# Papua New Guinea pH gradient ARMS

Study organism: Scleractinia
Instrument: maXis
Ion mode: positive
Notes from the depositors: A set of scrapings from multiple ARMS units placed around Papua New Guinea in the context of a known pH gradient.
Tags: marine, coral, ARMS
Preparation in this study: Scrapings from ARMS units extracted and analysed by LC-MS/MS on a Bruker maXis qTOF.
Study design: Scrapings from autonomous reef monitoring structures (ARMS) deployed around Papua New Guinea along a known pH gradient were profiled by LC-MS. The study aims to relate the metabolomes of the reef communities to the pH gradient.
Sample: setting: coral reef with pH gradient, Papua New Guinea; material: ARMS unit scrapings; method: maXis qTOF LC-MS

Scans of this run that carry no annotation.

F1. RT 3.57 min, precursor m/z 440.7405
Peak,m/z (Th),intensity
1,159.0912,100
2,116.0703,84
3,187.0864,33
4,254.1591,25
5,132.0770,22
6,162.1103,18
7,319.3907,17
8,431.2579,17
9,360.6808,17
10,310.9679,16

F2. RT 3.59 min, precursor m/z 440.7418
Peak,m/z (Th),intensity
1,116.0714,100
2,159.0932,98
3,337.1968,58
4,302.1134,47
5,318.8965,41
6,130.0658,40
7,187.0860,39
8,183.1530,37
9,390.8958,34
10,289.1768,34

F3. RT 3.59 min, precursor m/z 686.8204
Peak,m/z (Th),intensity
1,686.8182,100
2,668.3121,27
3,683.8201,20
4,120.0806,18
5,400.7307,18
6,605.2599,18
7,133.9829,18
8,555.3361,17
9,392.1047,16
10,547.8297,16

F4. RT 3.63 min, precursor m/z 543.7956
Peak,m/z (Th),intensity
1,173.0931,100
2,159.0927,56
3,359.1712,30
4,160.0977,24
5,174.0939,23
6,443.7487,18
7,507.4998,17
8,498.4902,17
9,451.4895,13
10,395.4819,12

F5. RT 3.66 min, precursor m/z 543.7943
Peak,m/z (Th),intensity
1,173.0926,100
2,159.0927,38
3,507.9975,22
4,458.2562,17
5,458.7388,16
6,498.4930,14
7,174.0940,13
8,267.1063,12
9,500.9114,10
10,211.0912,10

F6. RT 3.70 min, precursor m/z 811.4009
Peak,m/z (Th),intensity
1,696.3323,100
2,583.2527,71
3,697.3384,24
4,698.3438,20
5,584.2480,13
6,669.3383,12
7,429.1745,11
8,372.1414,10
9,585.2628,9
10,565.2419,8

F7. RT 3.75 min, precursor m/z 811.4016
Peak,m/z (Th),intensity
1,696.3374,100
2,697.3357,65
3,583.2487,48
4,584.2546,22
5,526.2241,20
6,698.3260,16
7,429.1652,15
8,240.1809,15
9,698.3671,14
10,569.5992,14

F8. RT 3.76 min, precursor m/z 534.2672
Peak,m/z (Th),intensity
1,202.0635,100
2,203.0650,40
3,337.0488,22
4,431.1628,21
5,338.9660,20
6,503.6976,19
7,141.0396,19
8,296.0774,19
9,184.1482,18
10,517.2618,17

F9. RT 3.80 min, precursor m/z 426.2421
Peak,m/z (Th),intensity
1,408.2280,100
2,119.0859,34
3,185.1298,30
4,344.1407,27
5,409.2346,27
6,355.2530,26
7,298.0958,25
8,284.1010,25
9,310.1295,23
10,156.0838,22

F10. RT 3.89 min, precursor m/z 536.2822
Peak,m/z (Th),intensity
1,202.0648,100
2,203.0694,15
3,518.2640,14
4,185.0384,8
5,516.2477,6
6,363.8465,6
7,141.0478,6
8,157.0729,5
9,298.1844,5
10,129.0739,5

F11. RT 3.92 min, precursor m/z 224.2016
Peak,m/z (Th),intensity
1,224.2005,100
2,101.9500,20
3,210.1871,20
4,128.9857,11
5,215.1974,10
6,222.1807,9
7,152.1387,9
8,97.9920,8
9,208.2041,8
10,196.1639,7

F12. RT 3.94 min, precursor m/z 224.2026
Peak,m/z (Th),intensity
1,224.2009,100
2,222.1888,11
3,210.1811,9
4,215.1953,8
5,196.1774,7
6,220.2101,7
7,101.9526,7
8,210.2161,6
9,220.9805,6
10,167.0383,5
